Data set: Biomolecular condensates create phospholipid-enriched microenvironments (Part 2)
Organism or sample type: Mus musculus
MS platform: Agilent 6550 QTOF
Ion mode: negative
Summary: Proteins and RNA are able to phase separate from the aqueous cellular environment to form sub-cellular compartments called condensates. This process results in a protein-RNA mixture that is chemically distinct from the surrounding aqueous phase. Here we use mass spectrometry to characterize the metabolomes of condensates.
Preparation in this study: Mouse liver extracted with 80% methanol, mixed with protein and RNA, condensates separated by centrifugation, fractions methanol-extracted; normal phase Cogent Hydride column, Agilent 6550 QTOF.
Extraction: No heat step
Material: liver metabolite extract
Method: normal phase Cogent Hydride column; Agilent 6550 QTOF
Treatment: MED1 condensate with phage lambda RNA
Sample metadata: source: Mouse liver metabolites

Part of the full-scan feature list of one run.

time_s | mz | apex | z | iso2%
91 | 489.012 | 1.2e4 | - | -
91 | 374.010 | 1.1e4 | - | -
91 | 329.012 | 1.1e4 | - | -
92 | 453.249 | 4.6e4 | - | -
92 | 431.264 | 3.3e4 | - | -
92 | 418.273 | 3.1e4 | - | -
92 | 321.003 | 1.4e4 | - | -
92 | 416.088 | 1.4e4 | - | -
92 | 366.015 | 1.2e4 | - | -
92 | 498.020 | 1.1e4 | - | -
92 | 285.998 | 1.1e4 | - | -
92 | 580.022 | 1.1e4 | - | -
93 | 437.139 | 4.2e4 | - | -
93 | 403.066 | 3.2e4 | - | -
93 | 451.297 | 3.0e4 | - | -
93 | 365.210 | 2.3e4 | - | -
93 | 292.987 | 1.9e4 | - | -
93 | 439.137 | 1.6e4 | - | -
93 | 453.295 | 1.6e4 | - | -
93 | 613.568 | 1.5e4 | - | -
93 | 273.003 | 1.4e4 | - | -
93 | 138.891 | 1.2e4 | - | -
93 | 725.024 | 1.2e4 | - | -
93 | 196.987 | 1.1e4 | - | -
94 | 402.278 | 3.2e4 | - | -
94 | 188.983 | 3.1e4 | - | -
94 | 153.005 | 3.0e4 | - | -
94 | 322.974 | 2.3e4 | - | -
94 | 473.329 | 2.2e4 | - | -
94 | 353.001 | 2.1e4 | - | -
94 | 469.303 | 2.1e4 | - | -
94 | 117.019 | 1.6e4 | - | -
94 | 493.299 | 1.6e4 | - | -
94 | 187.999 | 1.6e4 | - | -
94 | 323.011 | 1.4e4 | - | -
94 | 392.009 | 1.3e4 | - | -
94 | 270.997 | 1.3e4 | - | -
94 | 425.009 | 1.3e4 | - | -
94 | 135.971 | 1.2e4 | - | -
94 | 557.505 | 1.2e4 | - | -
94 | 599.552 | 1.2e4 | - | -
94 | 548.019 | 1.2e4 | - | -
94 | 402.010 | 1.1e4 | - | -
94 | 809.031 | 1.0e4 | - | -
95 | 465.286 | 4.0e4 | - | -
95 | 408.307 | 3.0e4 | - | -
95 | 467.291 | 2.6e4 | - | -
95 | 375.983 | 2.4e4 | - | -
95 | 261.021 | 2.1e4 | - | -
95 | 426.996 | 2.1e4 | - | -
95 | 436.281 | 2.0e4 | - | -
95 | 222.950 | 1.5e4 | - | -
95 | 89.024 | 1.5e4 | - | -
95 | 190.997 | 1.4e4 | - | -
95 | 235.999 | 1.4e4 | - | -
95 | 655.613 | 1.3e4 | - | -
95 | 332.013 | 1.2e4 | - | -
95 | 669.630 | 1.2e4 | - | -
95 | 837.026 | 1.1e4 | - | -
96 | 110.899 | 4.6e4 | - | -
96 | 345.207 | 4.4e4 | - | -
96 | 317.041 | 3.3e4 | - | -
96 | 172.958 | 2.9e4 | - | -
96 | 92.928 | 2.8e4 | - | -
96 | 211.932 | 2.2e4 | - | -
96 | 94.925 | 1.8e4 | - | -
96 | 523.283 | 1.8e4 | - | -
96 | 457.221 | 1.7e4 | - | -
96 | 434.269 | 1.5e4 | - | -
96 | 173.056 | 1.4e4 | - | -
96 | 641.600 | 1.4e4 | - | -
97 | 593.369 | 3.6e4 | - | -
97 | 381.182 | 2.2e4 | - | -
97 | 393.993 | 2.2e4 | - | -
97 | 639.410 | 2.1e4 | - | -
97 | 381.005 | 1.8e4 | - | -
97 | 212.931 | 1.6e4 | - | -
97 | 235.954 | 1.5e4 | - | -
97 | 383.008 | 1.4e4 | - | -
98 | 140.978 | 2.7e4 | - | -
98 | 485.306 | 2.2e4 | - | -
98 | 215.067 | 1.8e4 | - | -
98 | 955.980 | 1.4e4 | - | -
98 | 617.366 | 1.3e4 | - | -
99 | 245.103 | 2.9e4 | - | -
99 | 87.972 | 1.7e4 | - | -
99 | 286.912 | 1.6e4 | - | -
99 | 89.970 | 1.4e4 | - | -
99 | 195.979 | 1.4e4 | - | -
100 | 330.919 | 4.7e4 | - | -
100 | 312.909 | 3.4e4 | - | -
100 | 258.921 | 3.0e4 | - | -
100 | 142.974 | 2.8e4 | - | -
100 | 332.916 | 2.1e4 | - | -
100 | 268.902 | 1.7e4 | - | -
100 | 665.310 | 1.6e4 | - | -
100 | 70.946 | 1.4e4 | - | -
100 | 336.899 | 1.4e4 | - | -
101 | 865.502 | 3.6e4 | - | -
101 | 637.393 | 1.8e4 | - | -
101 | 252.942 | 1.5e4 | - | -
102 | 261.027 | 4.6e4 | - | -
102 | 218.942 | 3.1e4 | - | -
102 | 217.029 | 2.0e4 | - | -
102 | 220.939 | 2.0e4 | - | -
103 | 535.122 | 4.7e4 | - | -
103 | 255.089 | 4.1e4 | - | -
103 | 469.135 | 3.7e4 | - | -
103 | 94.981 | 3.3e4 | - | -
103 | 588.216 | 3.1e4 | - | -
103 | 302.055 | 2.7e4 | - | -
103 | 298.022 | 2.4e4 | - | -
103 | 178.018 | 2.3e4 | - | -
103 | 810.529 | 2.1e4 | - | -
104 | 218.078 | 4.7e4 | - | -
104 | 92.996 | 3.6e4 | - | -
104 | 335.002 | 3.6e4 | - | -
104 | 352.997 | 3.5e4 | - | -
104 | 320.987 | 3.5e4 | - | -
104 | 385.002 | 2.5e4 | - | -
104 | 367.005 | 2.5e4 | - | -
104 | 264.997 | 2.2e4 | - | -
105 | 859.286 | 2.3e4 | - | -
105 | 156.866 | 1.8e4 | - | -
105 | 475.013 | 1.5e4 | - | -
105 | 444.092 | 1.4e4 | - | -
105 | 457.012 | 1.4e4 | - | -
105 | 539.015 | 1.3e4 | - | -
105 | 757.023 | 1.2e4 | - | -
105 | 556.017 | 1.2e4 | - | -
105 | 731.024 | 1.2e4 | - | -
105 | 803.025 | 1.1e4 | - | -
105 | 119.035 | 1.1e4 | - | -
106 | 281.248 | 4.7e4 | - | -
106 | 210.985 | 4.4e4 | - | -
106 | 230.991 | 3.5e4 | - | -
106 | 1039.607 | 3.4e4 | 1 | -
106 | 1065.623 | 3.2e4 | 1 | -
106 | 455.110 | 2.8e4 | - | -
106 | 85.029 | 2.5e4 | - | -
106 | 279.233 | 2.3e4 | - | -
106 | 83.014 | 1.9e4 | - | -
106 | 1037.595 | 1.6e4 | - | -
106 | 701.022 | 1.4e4 | - | -
106 | 497.016 | 1.4e4 | - | -
106 | 649.020 | 1.3e4 | - | -
106 | 489.012 | 1.3e4 | - | -
106 | 777.025 | 1.2e4 | - | -
106 | 721.024 | 1.2e4 | - | -
106 | 725.021 | 1.2e4 | - | -
106 | 703.023 | 1.2e4 | - | -
106 | 789.027 | 1.2e4 | - | -
106 | 735.022 | 1.2e4 | - | -
106 | 745.026 | 1.2e4 | - | -
106 | 759.025 | 1.2e4 | - | -
106 | 781.024 | 1.1e4 | - | -
106 | 755.023 | 1.1e4 | - | -
106 | 775.025 | 1.1e4 | - | -
106 | 101.024 | 1.1e4 | - | -
106 | 763.025 | 1.1e4 | - | -
106 | 795.026 | 1.1e4 | - | -
106 | 785.027 | 1.1e4 | - | -
106 | 813.027 | 1.0e4 | - | -
107 | 57.034 | 3.1e4 | - | -
107 | 790.379 | 1.8e4 | - | -
107 | 635.022 | 1.4e4 | - | -
107 | 41.002 | 1.3e4 | - | -
107 | 749.021 | 1.2e4 | - | -
107 | 771.026 | 1.2e4 | - | -
107 | 807.025 | 1.1e4 | - | -
107 | 833.023 | 1.1e4 | - | -
107 | 747.023 | 1.1e4 | - | -
107 | 805.028 | 1.1e4 | - | -
108 | 242.988 | 3.2e4 | - | -
108 | 198.995 | 1.4e4 | - | -
108 | 182.989 | 1.2e4 | - | -
108 | 765.024 | 1.1e4 | - | -
108 | 817.027 | 1.1e4 | - | -
108 | 1011.580 | 1.1e4 | - | -
109 | 140.984 | 2.8e4 | - | -
109 | 417.008 | 2.5e4 | - | -
109 | 394.000 | 1.5e4 | - | -
109 | 799.025 | 1.2e4 | - | -
109 | 156.996 | 1.1e4 | - | -
109 | 809.027 | 1.1e4 | - | -
109 | 767.023 | 1.1e4 | - | -
109 | 815.027 | 1.1e4 | - | -
109 | 801.024 | 1.1e4 | - | -
109 | 787.027 | 1.1e4 | - | -
110 | 689.012 | 2.0e4 | 1 | -
110 | 636.085 | 1.7e4 | - | -
110 | 389.052 | 1.5e4 | - | -
110 | 583.017 | 1.3e4 | - | -
110 | 737.022 | 1.3e4 | - | -
110 | 665.022 | 1.3e4 | - | -
110 | 715.027 | 1.2e4 | - | -
110 | 101.002 | 1.2e4 | - | -
110 | 729.023 | 1.2e4 | - | -
110 | 797.027 | 1.1e4 | - | -
110 | 220.002 | 1.1e4 | - | -
